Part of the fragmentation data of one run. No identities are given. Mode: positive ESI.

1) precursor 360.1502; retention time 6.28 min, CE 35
162.9862 ... 6,
180.0391 ... 4,
288.9143 ... 6,
324.2371 ... 19,
324.9607 ... 100,
342.0792 ... 8,
342.8391 ... 13

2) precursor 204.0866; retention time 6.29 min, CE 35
103.1392 ... 4,
114.0635 ... 21,
115.0987 ... 34,
158.1488 ... 21,
159.0610 ... 100,
187.0873 ... 4

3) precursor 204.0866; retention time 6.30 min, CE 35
102.0501 ... 3,
114.0192 ... 49,
158.0645 ... 100,
159.1969 ... 9,
186.0141 ... 4

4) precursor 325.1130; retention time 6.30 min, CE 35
127.0880 ... 12,
144.9941 ... 26,
162.9115 ... 48,
222.9904 ... 3,
247.2138 ... 3,
253.0757 ... 8,
258.1627 ... 4,
258.8585 ... 13,
270.9653 ... 38,
288.0420 ... 15,
288.8320 ... 100,
306.9153 ... 11

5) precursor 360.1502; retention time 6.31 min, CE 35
163.0782 ... 7,
180.0799 ... 5,
289.1075 ... 5,
306.9192 ... 3,
324.2491 ... 22,
324.9903 ... 100,
342.6799 ... 25

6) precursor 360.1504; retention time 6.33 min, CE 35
163.0349 ... 6,
180.0706 ... 4,
198.0746 ... 3,
288.8881 ... 7,
306.8853 ... 4,
323.9821 ... 8,
324.8274 ... 100,
342.7002 ... 31

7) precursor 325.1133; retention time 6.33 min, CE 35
97.0025 ... 4,
127.0386 ... 18,
145.0383 ... 33,
162.9350 ... 57,
247.1951 ... 5,
253.0671 ... 11,
258.2714 ... 7,
258.9445 ... 13,
265.1077 ... 4,
270.9459 ... 42,
287.2454 ... 3,
288.2355 ... 23,
288.9275 ... 100,
307.0881 ... 15

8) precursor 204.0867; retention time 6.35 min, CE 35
114.0665 ... 53,
158.0933 ... 100,
159.1786 ... 8,
186.0273 ... 5

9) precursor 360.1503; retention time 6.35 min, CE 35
162.8999 ... 6,
180.0748 ... 6,
198.0276 ... 5,
289.0737 ... 10,
306.7035 ... 8,
323.1801 ... 3,
324.1803 ... 21,
324.8881 ... 100,
342.7264 ... 53

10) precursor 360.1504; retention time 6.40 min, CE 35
145.0697 ... 3,
162.9084 ... 5,
180.0738 ... 7,
198.0811 ... 6,
259.0168 ... 4,
276.7690 ... 6,
288.8560 ... 17,
306.8367 ... 10,
324.1467 ... 26,
324.8506 ... 100,
342.0316 ... 16,
342.8800 ... 66

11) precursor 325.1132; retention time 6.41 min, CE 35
127.0380 ... 17,
144.9430 ... 29,
162.9725 ... 43,
222.9219 ... 4,
247.1075 ... 4,
252.9656 ... 11,
258.7752 ... 17,
271.1534 ... 32,
288.1826 ... 18,
288.9016 ... 100,
306.9441 ... 14

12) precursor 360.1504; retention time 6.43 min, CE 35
162.9365 ... 5,
180.1257 ... 6,
198.0415 ... 6,
259.0262 ... 3,
276.8127 ... 5,
289.0334 ... 14,
306.9059 ... 10,
324.0343 ... 19,
324.8436 ... 100,
341.9884 ... 12,
342.7743 ... 73

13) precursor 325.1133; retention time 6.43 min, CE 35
97.0816 ... 3,
127.1347 ... 16,
144.9479 ... 24,
163.1117 ... 36,
223.0294 ... 3,
247.1223 ... 4,
253.0080 ... 10,
258.7883 ... 15,
270.9531 ... 32,
288.0141 ... 16,
288.8617 ... 100,
306.9636 ... 9

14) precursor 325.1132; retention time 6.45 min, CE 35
97.1031 ... 4,
127.0013 ... 18,
144.9534 ... 27,
162.9143 ... 46,
247.1449 ... 4,
252.9110 ... 11,
258.7659 ... 18,
271.0362 ... 37,
288.2235 ... 23,
288.9002 ... 100,
307.0192 ... 9

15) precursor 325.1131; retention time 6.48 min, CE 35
96.9802 ... 4,
127.0089 ... 20,
144.9567 ... 37,
162.9609 ... 60,
247.1597 ... 5,
252.9395 ... 12,
258.7263 ... 20,
270.9896 ... 44,
288.2950 ... 37,
288.9347 ... 100,
307.0209 ... 10

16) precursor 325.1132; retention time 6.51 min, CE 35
97.0247 ... 4,
127.0014 ... 18,
145.0177 ... 34,
162.8996 ... 58,
247.0023 ... 5,
253.0595 ... 11,
258.7735 ... 19,
271.0212 ... 42,
288.2202 ... 23,
288.9304 ... 100,
306.9903 ... 10

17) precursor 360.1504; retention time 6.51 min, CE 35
163.0010 ... 4,
180.0381 ... 6,
198.1266 ... 5,
276.8576 ... 4,
288.9526 ... 11,
306.8241 ... 10,
323.8233 ... 11,
324.7686 ... 100,
342.1762 ... 23,
342.8451 ... 54

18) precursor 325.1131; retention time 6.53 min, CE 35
97.0725 ... 5,
108.9972 ... 3,
127.0195 ... 22,
144.9607 ... 38,
162.9292 ... 67,
247.1612 ... 3,
252.9257 ... 10,
258.8693 ... 15,
271.0081 ... 44,
288.1130 ... 18,
288.8839 ... 100,
307.1229 ... 7

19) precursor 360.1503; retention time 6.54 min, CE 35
162.9525 ... 5,
180.0414 ... 5,
198.1260 ... 5,
276.9049 ... 5,
289.0351 ... 11,
307.0243 ... 9,
323.3849 ... 4,
324.2239 ... 21,
324.8636 ... 100,
342.7019 ... 70

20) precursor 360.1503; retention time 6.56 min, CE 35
162.9354 ... 4,
180.0464 ... 4,
198.1013 ... 5,
276.7993 ... 4,
288.8979 ... 14,
306.9508 ... 9,
324.1136 ... 20,
324.8582 ... 100,
341.8161 ... 8,
342.7264 ... 75

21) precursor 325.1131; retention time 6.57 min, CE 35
97.0306 ... 6,
112.1403 ... 4,
127.1150 ... 28,
145.0648 ... 54,
162.9851 ... 93,
246.9894 ... 6,
253.0366 ... 8,
258.9266 ... 14,
270.9399 ... 49,
288.0009 ... 9,
288.9433 ... 100,
307.0762 ... 10

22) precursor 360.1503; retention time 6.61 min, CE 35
162.8851 ... 4,
180.1116 ... 5,
198.1464 ... 3,
288.9362 ... 11,
306.8947 ... 6,
324.1832 ... 25,
324.9256 ... 100,
342.7088 ... 89

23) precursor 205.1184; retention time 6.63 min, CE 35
126.1271 ... 3,
158.1780 ... 4,
168.0079 ... 6,
186.0848 ... 14,
187.1083 ... 100

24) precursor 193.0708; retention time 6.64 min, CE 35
95.0944 ... 3,
129.0109 ... 7,
138.9777 ... 6,
146.9202 ... 100,
156.9135 ... 78,
164.8696 ... 7,
174.9828 ... 12

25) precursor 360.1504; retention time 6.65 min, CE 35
162.9979 ... 3,
180.0905 ... 4,
198.1396 ... 4,
288.9219 ... 7,
306.8413 ... 5,
324.0543 ... 14,
324.9911 ... 100,
341.1201 ... 4,
341.8272 ... 7,
342.6954 ... 81

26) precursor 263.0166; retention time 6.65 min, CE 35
147.0545 ... 6,
148.0880 ... 6,
171.0749 ... 25,
185.1975 ... 11,
199.1197 ... 34,
200.1752 ... 5,
202.0911 ... 5,
203.1602 ... 13,
216.9159 ... 81,
217.8307 ... 6,
220.8768 ... 4,
226.9496 ... 27,
228.0803 ... 15,
229.0896 ... 4,
233.1797 ... 4,
245.0994 ... 100,
246.1340 ... 11,
254.8406 ... 9

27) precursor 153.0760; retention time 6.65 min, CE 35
69.0418 ... 12,
87.0576 ... 9,
99.0481 ... 15,
111.0844 ... 4,
116.9828 ... 100,
125.0324 ... 4,
134.9201 ... 95,
136.0412 ... 4

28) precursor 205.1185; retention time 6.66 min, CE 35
187.1216 ... 100

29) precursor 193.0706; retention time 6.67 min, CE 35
95.0576 ... 4,
129.0423 ... 8,
138.9884 ... 6,
146.9787 ... 100,
156.9753 ... 77,
174.9494 ... 12

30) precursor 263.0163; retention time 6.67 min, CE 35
88.0379 ... 5,
129.0281 ... 7,
130.1326 ... 7,
132.8422 ... 3,
147.1517 ... 6,
148.0966 ... 7,
171.0662 ... 11,
185.0405 ... 12,
199.1529 ... 18,
202.0726 ... 4,
203.1475 ... 3,
216.8608 ... 95,
217.9523 ... 7,
221.8595 ... 3,
227.2020 ... 17,
228.1032 ... 14,
244.9935 ... 100,
246.2220 ... 10

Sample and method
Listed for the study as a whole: Jatropha curcas, blank sample
Instrument: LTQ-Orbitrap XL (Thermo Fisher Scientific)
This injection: dev stage: stage 2; tissue: fruit; organism: Jatropha curcas; isolate: KDRI2022_SE15_JC0002
Project: Comparison of fruit metabolites among developmental stages of Jatropha curcas
Repository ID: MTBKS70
